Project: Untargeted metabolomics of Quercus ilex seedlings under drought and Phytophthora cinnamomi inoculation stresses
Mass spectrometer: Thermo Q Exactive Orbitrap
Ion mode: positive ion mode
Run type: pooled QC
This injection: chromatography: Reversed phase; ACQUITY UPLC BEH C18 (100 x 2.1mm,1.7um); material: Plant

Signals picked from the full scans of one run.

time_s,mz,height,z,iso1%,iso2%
252,579.1495,5.4e7,1,32,7
252,409.1599,1.3e7,1,21,4
253,403.1018,1.2e7,1,22,4
254,509.1838,4.5e7,1,21,5
255,209.1534,1.5e7,1,14,-
256,291.0860,3.5e7,1,16,2
257,317.1203,1.3e7,1,13,-
259,375.1258,4.8e7,1,15,3
260,289.0703,1.2e7,1,16,-
261,479.1731,6.9e7,1,19,4
262,449.1623,1.4e7,1,19,4
263,209.1534,3.6e7,1,14,1
263,429.2089,1.4e7,1,21,3
264,441.1726,1.9e7,1,21,4
264,521.1833,1.3e7,1,21,4
265,227.0911,2.1e7,1,12,-
265,257.0992,1.6e7,1,11,-
266,116.9857,1.5e7,-,-,-
268,379.1358,1.7e7,1,19,3
270,351.1047,3.0e7,1,16,2
270,346.1493,1.8e7,1,17,3
272,375.1257,2.0e7,1,15,3
273,493.1887,4.3e7,1,21,4
275,116.9857,1.6e7,-,-,-
276,227.1250,1.9e7,1,11,-
277,257.1380,3.6e7,1,14,1
278,279.1199,7.6e7,1,13,1
279,209.1145,2.0e7,1,11,-
280,227.1250,1.9e7,1,11,-
280,116.9857,1.6e7,-,-,-
281,207.1376,1.1e8,1,14,1
281,387.2008,4.2e7,1,21,3
281,183.0649,1.9e7,1,9,-
281,225.1093,2.7e7,1,10,-
281,185.1169,2.1e7,1,12,-
282,209.1533,1.1e8,1,14,1
282,267.1561,1.4e7,1,15,-
283,409.1828,6.0e7,1,20,3
283,471.1829,5.0e7,1,22,4
283,189.1270,1.7e8,1,14,1
283,225.1481,3.8e7,1,14,1
283,463.1777,1.6e7,1,19,6
286,116.9857,1.8e7,-,-,-
287,197.0806,1.5e7,1,11,-
287,493.1886,1.1e8,1,21,5
287,395.0943,1.4e7,1,17,3
289,209.1145,4.1e7,1,10,-
289,116.9857,1.7e7,-,-,-
290,137.0958,2.4e7,1,13,-
291,409.1828,3.2e7,1,21,2
291,185.0806,2.7e7,1,10,-
291,207.1377,2.3e7,1,13,-
291,387.2008,2.1e7,1,22,3
291,225.1482,1.8e7,1,14,-
293,116.9857,1.8e7,-,-,-
294,229.0856,3.3e7,1,15,1
295,223.0937,1.4e7,1,11,-
296,213.1118,4.2e7,1,11,1
296,235.0938,2.8e7,1,11,-
297,116.9857,1.8e7,-,-,-
298,215.1752,3.2e7,1,11,-
298,237.1570,2.6e7,1,11,1
298,209.1146,5.9e7,1,11,-
298,151.1115,1.9e7,1,11,-
298,169.1220,1.5e7,1,11,-
299,197.1170,1.6e7,1,12,-
300,419.1518,1.9e7,1,18,3
300,116.9857,2.0e7,-,-,-
301,116.9857,1.9e7,-,-,-
302,194.1149,1.2e7,1,9,-
302,172.1329,1.8e7,1,10,-
303,249.1117,1.5e7,1,15,-
304,309.1304,4.0e7,1,15,2
304,95.0853,1.9e7,-,-,-
304,191.1426,1.4e7,1,13,-
305,207.1376,1.0e9,1,14,1
305,247.1301,3.8e8,1,14,1
305,149.0959,7.1e7,1,10,-
305,135.1166,5.9e7,1,11,1
305,161.1322,5.5e7,1,13,1
305,163.1114,5.1e7,1,13,1
305,189.1271,5.0e7,1,14,1
305,449.2889,4.2e7,1,30,5
305,225.1481,3.6e7,1,15,-
305,119.0853,2.7e7,1,11,-
305,123.0801,2.2e7,1,9,-
305,95.0853,2.1e7,1,8,-
305,179.1426,1.9e7,1,15,-
305,113.0594,1.8e7,1,7,3
305,165.1271,1.8e7,1,11,-
305,107.0489,2.8e7,1,8,-
305,187.0726,2.6e7,1,10,-
307,213.0730,1.7e8,1,8,1
307,145.0857,4.3e7,1,8,1
307,191.0910,1.3e7,1,10,-
307,208.1176,1.3e7,1,9,-
307,463.1781,7.5e7,1,20,4
307,219.1012,1.3e7,1,13,-
308,249.1118,1.7e7,1,15,-
309,409.1099,1.8e7,1,19,3
309,409.1826,1.4e7,1,20,3
311,116.9857,2.0e7,-,-,-
312,197.1170,2.9e7,1,11,-
314,463.1778,1.5e7,1,21,4
314,617.1128,2.1e7,1,31,8
315,249.1118,1.0e8,1,15,1
315,584.2693,1.6e7,1,29,7
315,267.1223,1.5e7,1,15,-
315,589.2246,2.0e7,1,32,7
317,116.9857,2.1e7,-,-,-
318,242.1747,2.4e7,1,14,-
318,197.1169,2.0e8,1,12,-
318,219.0988,7.7e7,1,12,-
320,137.0595,4.4e7,1,9,-
320,217.0832,3.7e7,1,12,-
321,435.0551,2.3e7,1,21,4
321,369.1516,5.1e7,1,17,2
321,167.1064,4.2e7,1,10,-
321,364.1960,2.2e7,1,17,3
321,121.1009,1.9e7,1,10,-
321,153.1271,1.4e7,1,10,-
321,475.3249,5.9e7,1,27,4
321,453.3429,3.3e7,1,25,4
321,209.1533,1.8e7,1,15,-
323,503.2090,2.1e7,1,24,5
324,137.0958,6.7e7,1,16,1
324,107.0853,6.3e7,-,-,-
324,463.1777,1.6e7,1,20,-
325,153.0907,2.2e7,1,9,-
325,105.0697,1.2e7,1,9,-
325,247.1301,2.0e8,1,14,1
325,137.0958,1.0e8,1,10,1
325,207.1377,9.1e7,1,14,1
325,189.1271,6.9e7,1,14,1
325,225.1482,5.3e7,1,14,1
325,161.1322,4.6e7,1,13,1
325,135.1166,3.8e7,1,11,-
325,123.0802,2.8e7,1,9,-
325,449.2889,2.3e7,1,28,5
325,147.1165,1.9e7,1,12,-
325,471.2709,1.6e7,1,29,4
325,149.0958,1.5e7,1,11,-
325,219.1012,1.6e7,1,15,-
325,473.1984,1.4e7,1,24,3
328,116.9857,2.2e7,-,-,-
330,465.1020,1.5e7,1,22,-
331,116.9857,2.2e7,-,-,-
331,219.1013,4.5e7,1,14,1
333,193.1585,2.4e7,1,14,-
333,116.9857,2.2e7,-,-,-
333,169.1220,2.0e7,1,11,-
333,209.1533,7.0e7,1,14,1
333,249.1458,3.5e7,1,14,-
333,191.1427,2.9e7,1,13,-
333,353.1565,1.7e7,1,18,2
335,465.1022,4.3e7,1,23,5
335,607.2561,1.4e7,1,27,6
335,487.0838,1.3e7,1,22,5
335,247.1301,1.4e7,1,14,-
335,135.1165,6.4e7,1,10,1
335,225.1482,2.1e7,1,15,-
335,193.1196,1.6e7,1,9,-
337,219.1013,1.9e7,1,14,-
337,249.1094,1.5e7,1,13,-
338,209.1534,4.8e7,1,14,1
338,116.9857,2.2e7,-,-,-
338,249.1457,1.6e7,1,14,-
339,116.9857,2.3e7,-,-,-
339,577.2457,1.7e7,1,27,7
341,433.1675,4.3e7,1,18,3
341,265.1519,1.5e7,1,13,-
341,243.1700,1.4e7,1,12,-
341,401.1588,1.7e7,1,24,3
341,167.1063,2.0e7,1,11,-
341,369.1514,1.8e7,1,17,-
342,487.2142,3.4e7,1,24,3
344,533.1985,2.7e7,1,28,5
344,163.0750,1.6e7,1,12,-
344,116.9857,2.3e7,-,-,-
345,473.1987,3.5e7,1,22,4
345,349.2642,1.6e7,2,37,-
345,350.2408,1.5e7,1,19,2
345,571.1987,1.6e7,1,26,6
347,116.9857,2.4e7,-,-,-
348,249.1458,1.9e7,1,14,-
348,355.1721,1.3e7,1,19,3
348,116.9857,2.5e7,-,-,-
350,473.1986,2.2e7,1,22,4
351,116.9857,2.5e7,-,-,-
351,411.1982,2.0e7,1,20,3
351,497.1620,1.6e7,1,24,4
351,185.1144,1.3e7,1,8,-
351,209.1533,2.1e7,1,14,-
351,227.1637,1.4e7,1,13,-
353,283.7171,5.1e7,2,30,-
353,588.4090,1.6e8,1,33,6
353,566.4272,8.6e7,1,33,6
356,116.9857,2.6e7,-,-,-
356,275.0909,1.5e7,1,16,-
356,355.1721,1.7e7,1,17,3
357,229.0856,1.3e7,1,15,-
357,135.1165,1.6e7,1,10,-
357,447.1828,1.9e7,1,20,3
358,371.2060,1.1e8,1,21,3
358,209.1533,8.2e7,1,14,1
358,133.1009,5.6e7,1,11,-
358,137.0958,3.1e7,1,9,-
358,393.1878,1.2e8,1,20,3
358,191.1427,7.7e7,1,13,1
358,116.9857,2.4e7,-,-,-
359,457.2035,2.3e7,1,21,-
359,331.1535,4.6e7,1,20,3
359,481.1671,1.3e7,1,24,4
360,529.2034,1.3e7,1,30,22
360,449.1070,1.6e7,1,23,5
361,563.2090,1.6e7,1,28,5
361,405.8062,1.6e7,2,49,-
363,116.9857,2.6e7,-,-,-
363,561.2509,2.5e7,1,26,6
365,479.1176,1.8e7,1,24,6
365,116.9856,2.7e7,-,-,-
367,135.1165,2.2e7,1,11,-
368,209.1532,2.6e7,1,14,-
368,193.1196,2.5e7,1,10,-
368,371.2057,2.0e7,1,21,3
368,393.1876,3.5e7,1,20,2
369,121.1009,2.1e8,1,9,-
370,121.1009,3.2e8,1,9,1
370,139.1114,6.4e7,1,9,-
370,125.0594,2.5e7,1,8,-
370,369.2263,1.4e7,1,20,-
370,105.0696,1.3e7,1,10,-
370,167.1062,9.1e8,1,11,-
370,207.0987,6.3e8,1,11,-
370,123.1165,1.4e8,1,9,-
370,181.1219,1.3e8,1,11,1
370,149.0958,4.3e7,1,10,-
370,269.0690,2.2e7,1,13,-
372,221.0780,6.2e7,1,11,1
372,163.0750,5.5e7,1,11,-
372,565.2244,3.2e7,1,29,7
372,107.0852,1.9e7,1,9,-
375,373.2214,1.3e7,1,20,3
375,409.1827,5.9e7,1,22,3
375,355.1721,2.8e7,1,18,2
376,116.9856,2.8e7,-,-,-
377,207.0988,7.6e7,1,10,-
377,167.1063,1.5e8,1,11,-
377,121.1009,5.9e7,1,10,-
377,181.1219,3.2e7,1,13,-
377,188.1641,1.9e7,1,11,-
377,123.1165,3.0e7,1,10,-
377,107.0852,1.5e7,-,-,-
378,359.7338,1.5e7,2,26,-
378,340.2590,1.0e9,2,41,-
378,679.5113,2.8e8,1,40,9
378,701.4932,2.2e8,1,41,10
378,351.2500,9.2e7,2,39,-
378,135.1165,9.8e7,1,11,-
378,359.2321,3.3e7,1,11,3
379,325.2269,4.9e7,1,22,2
379,193.1197,9.4e7,1,11,1
379,107.0853,2.3e7,1,10,-
379,289.1641,1.8e7,1,15,-
379,153.1271,3.3e7,1,10,-
379,311.1462,1.6e7,1,14,-
380,116.9856,2.7e7,-,-,-
382,207.0988,5.2e7,1,10,-
382,116.9856,2.9e7,-,-,-
385,531.2403,1.3e7,1,24,-
386,207.0989,3.5e7,1,10,-
387,209.1533,2.3e7,1,14,-
387,249.1457,2.2e7,1,14,-
387,411.1982,1.4e7,1,21,3
387,240.1566,1.3e7,1,13,-
389,165.0907,2.2e7,1,10,-
389,223.0937,2.2e7,1,10,-
392,116.9857,3.1e7,-,-,-
393,495.1831,5.6e7,1,25,4
393,489.2299,1.2e7,-,-,-
394,231.1352,8.7e7,1,14,1
394,169.1219,2.7e7,1,10,-
394,123.1165,1.8e7,1,10,-
394,109.1010,1.8e7,1,8,-
394,127.1115,1.3e7,1,10,-
394,209.1533,2.9e8,1,14,1
395,418.7824,2.3e7,2,40,-
395,396.8010,1.2e9,2,48,-
395,814.5768,1.6e8,1,49,12
395,792.5947,1.4e8,1,48,13
395,407.7920,1.3e8,2,48,-
395,415.7740,4.2e7,2,53,-
396,116.9856,2.4e7,-,-,-
399,355.1721,1.3e7,1,18,-
400,116.9857,3.3e7,-,-,-
401,137.0958,1.8e8,1,10,-
402,483.1827,4.2e7,1,24,4
402,478.2273,1.4e7,1,22,5
402,231.1351,5.4e8,1,14,1
402,191.1426,4.5e8,1,14,1
402,133.1009,3.4e8,1,11,1
402,149.1322,4.7e7,1,12,-
402,135.0801,2.8e7,1,10,-
402,121.1009,1.9e7,1,10,-
402,163.1477,1.5e7,1,13,-
402,173.1321,1.4e7,1,15,-
402,293.1054,1.4e7,1,13,9
402,107.0852,1.4e7,1,9,-
402,417.2990,2.6e7,1,28,4
403,247.1299,1.6e7,1,14,-
405,116.9857,3.5e7,-,-,-
405,209.1532,2.1e8,1,14,1
405,151.1114,1.4e7,1,10,-
406,207.1377,2.4e7,1,14,6
407,459.2191,1.2e7,1,22,5
407,233.1508,7.9e7,1,14,1
407,211.1689,6.5e7,1,14,1
407,193.1585,3.2e7,1,14,1
407,135.1165,1.5e7,1,10,-
408,485.1986,1.3e7,1,24,-
409,453.3430,3.0e8,2,56,-
409,927.6602,6.0e7,1,56,18
409,464.3340,5.3e7,2,54,-
409,475.3247,2.5e7,2,55,-
409,472.3161,1.8e7,2,54,-
409,905.6781,1.5e7,1,55,17
411,195.1741,1.5e7,1,14,-
411,177.1634,2.3e7,1,13,-
413,209.1533,2.1e7,1,14,-
413,249.1457,1.7e7,1,13,-
415,455.1881,3.0e7,1,21,4
416,181.1220,3.5e7,1,12,-
416,203.1040,1.7e7,1,12,-
418,521.1987,2.7e7,1,26,6
419,551.2090,1.6e7,1,27,5
419,469.2038,2.2e7,1,23,4
420,509.8851,3.4e7,2,64,-
420,531.8669,3.2e7,2,62,-
420,520.8758,1.9e7,2,64,-
422,193.1197,4.4e7,1,11,-
422,135.1166,1.6e7,1,10,-
422,153.1271,2.0e7,1,11,-
423,209.1534,2.3e7,1,14,-
424,471.2195,2.4e7,1,22,3
424,385.2918,1.3e7,1,22,3
429,480.2436,1.1e8,1,23,5
429,123.1166,1.3e7,1,10,-
429,485.1987,2.6e8,1,23,4
429,251.0855,2.6e7,2,21,-
429,619.2714,2.3e7,1,34,7
429,947.4076,2.0e7,1,47,16
432,469.2039,4.3e7,1,23,2
434,466.2640,2.3e7,1,25,4
435,471.2196,4.5e7,1,24,4
436,187.1326,3.8e7,1,11,-
436,169.1220,2.9e7,1,11,-
436,383.2761,1.4e7,1,23,-
436,209.1145,9.2e7,1,11,-
436,109.1010,3.2e7,1,10,-
437,229.0832,2.2e7,1,13,-
449,353.1566,2.4e7,1,17,2
452,245.0781,2.5e7,1,13,-
454,383.2761,1.7e7,1,22,2
461,158.1536,2.0e7,1,10,-
467,385.2918,4.2e7,1,22,3
473,266.1722,1.5e7,1,14,-
473,244.1903,1.2e7,1,15,-
477,282.2036,2.0e7,1,15,1
477,228.1955,1.3e7,1,14,-
485,183.0801,3.9e7,1,14,1
492,453.3355,1.3e7,1,35,6
493,673.3912,2.5e7,1,38,9
508,277.1793,1.6e7,1,18,-
508,317.1719,2.5e7,1,18,2
513,369.2970,3.1e7,1,22,3
518,239.1614,2.7e7,1,12,-
519,84.9594,1.4e7,-,-,-
520,214.2526,6.5e7,1,14,1
522,367.2813,1.6e7,1,22,-
524,453.1664,1.6e7,1,26,-
525,437.1929,1.6e8,1,26,4
525,432.2376,5.9e7,1,26,4
525,415.2111,6.8e7,1,26,4
525,149.0958,3.3e7,1,11,-
525,851.3961,1.6e7,1,53,15
527,230.2475,1.2e8,1,16,1
530,367.2814,2.4e7,1,22,2
531,453.3356,2.4e7,1,34,6
531,819.4488,2.4e7,1,44,12
536,453.3356,2.6e7,1,32,6
536,819.4487,2.4e7,1,47,13
536,299.1614,2.2e7,1,17,2
538,437.1926,2.2e7,1,28,5
539,91.0539,1.9e7,1,9,7
540,304.2992,3.1e9,1,23,2
540,673.3909,2.3e7,1,38,10
540,91.0541,1.8e7,1,3,-
542,84.9594,1.5e7,-,-,-
545,673.3912,2.6e7,1,38,9
547,84.9594,1.5e7,-,-,-
